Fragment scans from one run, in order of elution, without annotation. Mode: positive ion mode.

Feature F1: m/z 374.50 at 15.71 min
top: 353.2092,370.2961
high: 354.2112
mid: 85.0264,149.0219,351.1902,355.0724,355.2077,365.1606,371.2971
low: 105.0671,112.8940,114.8915,147.0684,167.0325,267.0008,268.2642,277.2149,279.2195,281.0524,302.1792,309.2460,311.2225,338.3113,352.1968,355.2624,356.0702,358.2939,362.1628,363.1820,363.2499,366.1957,368.1893,369.1674,371.0971,372.3038

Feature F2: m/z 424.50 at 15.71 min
top: 119.0854,415.2118
mid: 120.0884,135.0803,281.1388,407.3001,416.2148
low: 107.0854,112.8955,129.0538,133.0636,136.0846,147.0641,157.1207,257.0707,282.1396,295.1140,341.0172,376.2656,391.2950,401.1560,405.2508,408.3027,409.1695,409.2858,410.1535,411.2268,412.3125,413.2739,414.2189,417.2092,417.2373,419.2408,421.1844,422.2765

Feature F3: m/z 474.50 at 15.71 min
top: 453.1701
high: 454.1746,468.3119
mid: 184.0739,455.1746,469.3172
low: 104.1069,119.0855,135.0819,147.0668,281.0552,336.6977,341.0171,342.0247,343.0190,415.2137,416.2176,429.0883,430.0947,431.2162,445.1230,446.1209,447.1212,450.2960,451.1891,455.3010,456.1755,460.2727,461.2758,464.2817,465.3138,466.2706,467.1423,467.2851,470.3187,471.3167

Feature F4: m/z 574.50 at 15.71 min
top: 552.3646,553.2773,555.2740,556.2666,556.4130,563.3384,564.3408,565.3340,569.2427
high: 367.3327,383.3101,506.2660,527.3405,544.2784,551.1806,551.3663,552.2694,553.2369,554.4251,557.2638,558.2711,559.3015,560.2893,560.3408,561.4941,562.2957,562.3483,566.2509,567.1715,567.2336,568.1519,569.3520,570.2756,570.3544,570.4960,571.3528

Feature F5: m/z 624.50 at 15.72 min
top: 355.0699,610.1851
high: 611.1852,612.1771,613.3147
mid: 221.0824,281.0474,337.2360,356.0681,357.0737,395.3055,437.3088,571.3362,601.2379,601.3287,603.2689,603.3394,603.4262,604.3342,609.2597,609.3228,611.3533,612.3442,613.1930,614.1962,614.3495,615.3007,615.3657,616.1766,616.3210,617.1683,617.4655,618.4792,619.2236,621.2783,622.4330

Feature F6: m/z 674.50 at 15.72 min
top: 341.0187,355.0720,429.0945,657.3389,659.3017
high: 221.0843,268.2609,337.2363,353.2079,430.0928,439.3589,453.1704,491.2988,585.2803,618.1774,651.3667,652.3384,652.4332,653.3151,654.4026,655.3594,658.2255,658.3773,660.2626,661.3710,663.2358,663.3895,664.1746,664.3281,665.1862,665.3684,666.4175,668.4314,669.2230,669.3098

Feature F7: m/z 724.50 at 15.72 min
top: 184.0752,437.1933,701.5540
high: 112.8962,337.2385,373.1751,409.1606,425.1449,429.2487,453.1740,475.3306,701.3868,702.4012,703.3893,703.5694,704.3392,704.4510,705.4015,706.4116,707.4426,711.4564,715.3308,717.3357,718.3725,720.3551,721.3531,721.4264

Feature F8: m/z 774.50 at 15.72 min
top: 437.1928
high: 438.1980,453.1678,769.3131
mid: 337.2453,454.1711,719.3955,729.3162,730.3384,751.4531,752.4547,753.4402,755.5266,756.4343,757.3512,758.2249,758.3707,759.2234,760.2162,760.3810,762.5579,763.3872,763.4221,764.3399,764.3940,764.6714,765.3450,766.3641,767.2401,768.4880,770.3034,771.3423,772.2759,772.4188
low: 754.3819,766.6535

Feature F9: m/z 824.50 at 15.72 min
top: 453.1657
high: 437.1965,454.1725,455.1643,490.2910,506.2583,802.2893,802.4041,803.4175,804.5176,805.4252,805.7491,806.3860,806.4496,808.5094,812.5305,813.4109,815.4954,816.5527,817.5070,818.4105,821.4142
mid: 425.1303,626.5369,805.3525,808.1899,819.6990

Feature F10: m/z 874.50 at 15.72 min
top: 453.1645
high: 857.2888
mid: 437.1989,454.1662,468.3135,546.5112,577.5167,602.4640,604.5303,660.4339,673.4282,722.3955,844.4292,851.4592,853.4527,854.5464,855.5085,856.8326,858.0815,858.3229,859.4578,860.2993,860.5760,861.4320,861.5798,862.4791,864.3875,867.3752,868.4346,870.2600,870.4558,871.5079,871.6851,872.1691,872.7072

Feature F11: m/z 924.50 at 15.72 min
top: 416.2101,906.5011,912.4531,921.5193,922.0412
high: 398.2102,528.5422,692.3730,750.3466,774.3288,856.2853,863.3192,898.4260,902.4597,902.6132,903.6058,905.2115,905.5065,906.3010,906.9335,908.2488,909.2589,912.1419,913.2277,913.4244,913.6938,914.5201,914.8443,922.5248,922.9675

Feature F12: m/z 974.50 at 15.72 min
top: 416.2163,965.5358,969.5890,972.1578
high: 120.0790,556.2803,676.3799,702.3444,898.1807,902.2216,916.1599,921.8524,947.5877,951.5396,952.2308,952.5239,954.5294,955.6847,955.8637,957.4580,964.1508,966.4701,967.2673,970.0465,970.6542,972.9367

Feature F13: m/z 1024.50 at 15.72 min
top: 416.2168
high: 702.3420,740.3381,942.1703,1004.3067,1004.7253,1012.5404,1012.9943,1014.0253,1014.1205,1014.8335,1015.5300,1016.8514,1017.8439,1019.4722,1020.4977,1020.7090,1021.8765

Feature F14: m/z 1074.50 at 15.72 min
top: 398.2032,416.2121,1054.0696,1055.3314,1057.6318,1070.9246
high: 574.2752,702.3367,1050.6583,1051.1617,1051.4500,1052.1160,1052.3907,1052.6097,1053.8866,1054.4873,1054.8059,1058.4709,1060.5784,1061.3788,1062.2479,1064.0175,1064.9100,1065.2880,1066.8014,1067.0428,1068.5983,1069.2894,1070.0154,1071.3624

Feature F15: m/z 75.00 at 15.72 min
top: 59.0484
high: 69.0436
mid: 53.0012,60.0518,72.0795
low: 51.0225,53.0361,57.0328,57.0573,58.0289,58.0609,60.0784,61.0356,68.0479,70.0625,72.0420,73.0586

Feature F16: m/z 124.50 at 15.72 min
top: 58.0658,118.0876
high: 59.0722
mid: 59.0491,65.0388,72.0815,73.0670,77.0386,93.0588,117.0633,121.0333,122.0977
low: 55.0209,55.0541,57.0703,61.0285,62.9292,68.0449,70.0683,79.0534,80.0526,84.0449,84.9574,88.0767,91.0527,93.0379,95.0697,103.0570,106.0677,107.0778,108.0801,114.0900,116.0725,119.0895,120.0862,121.0869

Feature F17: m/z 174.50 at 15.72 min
top: 158.1525
high: 135.0431,149.0217,163.0387
mid: 59.0509,73.0666,91.0556,93.0573,102.0907,107.0806,112.8959,117.0599,121.0263,131.0827,133.0667,135.1043,137.0978,151.1092,152.1408,153.0852,158.1053,161.0998,162.1118,168.0778,170.0966,171.1477
low: 67.0551,81.0694,105.0712,107.0500,121.0993,150.0233,156.0385,159.0671,159.1014,163.1313

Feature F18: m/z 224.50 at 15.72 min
top: 149.0238,205.1585
high: 159.0673,165.0539,214.2555
mid: 57.0707,58.0669,67.0548,69.0699,73.0658,77.0399,79.0548,91.0544,93.0694,112.8945,119.0896,121.0302,121.0630,129.0683,133.1011,141.0011,145.1034,147.1162,158.0278,177.0556,177.1283,193.1604,206.1628,207.1730,209.1529,214.0894,217.1067,219.1373,219.1764,220.1845,222.1138

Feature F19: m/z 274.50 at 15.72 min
top: 149.0228
mid: 150.0278,256.3013
low: 57.0693,67.0521,81.0699,95.0837,107.0865,112.8943,119.0832,121.0269,121.0990,131.0847,133.1009,135.1161,151.1067,193.0853,197.1229,201.0469,205.0845,206.0873,239.1117,243.2073,247.1688,251.1642,252.1195,254.1262,256.2287,257.3016,259.2060,261.2198,262.2307,266.1597,268.2646,269.2556,270.2776

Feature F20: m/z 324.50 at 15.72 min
top: 279.2307
high: 307.2470
mid: 59.0485,173.1543,261.2214,277.2161,280.2322,295.2259,297.2377,303.2237,312.3293,314.3423
low: 55.0535,81.0685,91.0517,95.0842,98.9818,109.0985,112.8939,114.8923,115.1121,121.0998,123.1154,133.1017,171.1049,185.1241,199.1665,230.0341,231.0445,282.2759,283.1856,308.2476,311.2151,313.2271,315.3459,317.1200

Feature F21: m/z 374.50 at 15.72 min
top: 353.2117,370.2971
mid: 85.0276,149.0227,351.1930,354.2160,355.0815,355.2206,371.3002
low: 105.0712,112.8926,209.1220,267.0026,268.2607,277.2155,291.2221,293.2028,302.1881,309.2448,311.2195,333.1751,352.2083,356.0697,356.2229,357.2302,358.2937,361.2378,365.1616,367.2478,368.3313,369.2095,370.1953,371.0999,371.2250,372.1057,372.3138

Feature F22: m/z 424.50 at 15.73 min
top: 119.0852,415.2115
high: 135.0802,416.2122
mid: 120.0876,281.1352,407.2982
low: 107.0840,112.8930,129.0533,133.0662,136.0835,147.0656,149.0247,157.1213,173.1313,185.1172,257.0715,267.1232,277.1145,373.2853,376.2687,391.2970,403.2427,405.2237,408.3072,409.1705,411.1815,412.3082,413.2656,414.2126,414.3089,417.2157,417.2598,421.2481,422.2879

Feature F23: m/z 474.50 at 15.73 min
top: 453.1702,454.1728
high: 468.3108
mid: 184.0735,455.1713,460.2729,469.3121
low: 104.1070,119.0854,135.0801,147.0647,221.0846,341.0183,343.0181,369.1183,415.2121,416.2208,429.0874,431.2115,445.1245,446.1244,447.1236,450.2939,451.1745,452.2008,456.1763,459.2646,461.2693,462.1540,464.2796,465.2676,467.1417,468.1491,470.3167,471.2705,472.3601

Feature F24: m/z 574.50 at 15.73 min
top: 365.2995,542.2014,551.2864,553.2659,556.2850,556.4116,560.2043,563.1909,563.3472,565.3829,572.2662
high: 341.2558,382.3277,399.3075,464.2896,477.2305,483.1182,484.1072,550.6265,553.2019,553.3148,554.2238,555.2928,555.3738,558.3707,561.3146,561.5170,568.2633,569.2867,571.2903,571.3632

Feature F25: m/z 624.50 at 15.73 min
top: 610.1858,611.1855
high: 355.0708,612.1777,613.1784
mid: 221.0840,267.0060,281.0558,337.2359,353.2008,356.0705,357.0685,373.3056,599.4376,601.3209,602.3170,607.3926,608.2973,608.3840,610.3625,613.3193,615.3212,616.1620,616.3336,616.4438,617.1666,621.3634,622.3231
low: 397.3262,603.3273,604.3378,611.2996,617.2642,618.4523,620.3912,621.2900

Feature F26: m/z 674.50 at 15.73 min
top: 337.2387,429.0936
high: 341.0220,353.2137,355.0685,650.3702,651.2586,652.3577,653.2647,655.3184,657.3594,659.3351,661.3716,662.3793,664.3311,665.1732,665.2836,667.3559,667.4897,670.2874,670.3313,671.3067
mid: 431.0807,465.3077,651.3973,659.2707,660.4084,662.2923,666.2133

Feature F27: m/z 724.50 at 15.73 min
top: 437.1905
high: 184.0721,425.1336,453.1725,701.3749,702.3589,703.3803,703.5796,704.5962,708.4083,712.4724,714.4249,715.3441,718.4336
mid: 327.2160,353.2106,409.1644,506.2719,595.3828,672.2047,704.3436,704.4340,705.4304,706.1653,707.4263,709.3298,713.3259,713.4636,717.3213,719.3825,722.4384

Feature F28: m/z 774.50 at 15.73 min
top: 437.1929
high: 438.1979,453.1660,764.3469,769.3185,770.2994
mid: 454.1659,694.3855,729.3070,750.4197,751.4256,751.4697,751.5908,752.4562,752.6259,754.4337,755.3737,755.4512,758.2279,759.2095,759.3867,760.2189,760.4410,763.3972,764.3987,765.4631,767.3049,767.3571,768.3503,768.4980,769.5146

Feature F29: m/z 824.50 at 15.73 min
top: 453.1694,812.5415,813.5330
high: 437.1883,454.1757,506.2599,524.5378,569.3026,801.4672,804.4744,805.2360,805.7491,806.5892,807.4719,808.4665,808.7744,810.5234,811.4415,814.5358,814.9833,816.3220,816.4152,816.5538,818.3963,818.4744,821.1997

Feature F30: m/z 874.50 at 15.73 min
top: 453.1671
high: 851.7942,854.4480,859.5756,860.5978,870.4824
mid: 416.2155,437.2014,579.5320,581.5486,600.4799,618.4401,680.4207,817.4321,842.3539,853.2768,853.3935,853.7823,854.7791,855.4089,855.5581,856.5490,857.3492,858.3044,858.5719,860.4728,863.3179,867.4907,868.5221,869.3762,870.1100,871.4799,874.4904

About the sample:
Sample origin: Homo sapiens
MS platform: TripleTOF 5600+
Clinical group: NASH with hepatocellular carcinoma
Material: serum
Method: SWATH positive mode
Project: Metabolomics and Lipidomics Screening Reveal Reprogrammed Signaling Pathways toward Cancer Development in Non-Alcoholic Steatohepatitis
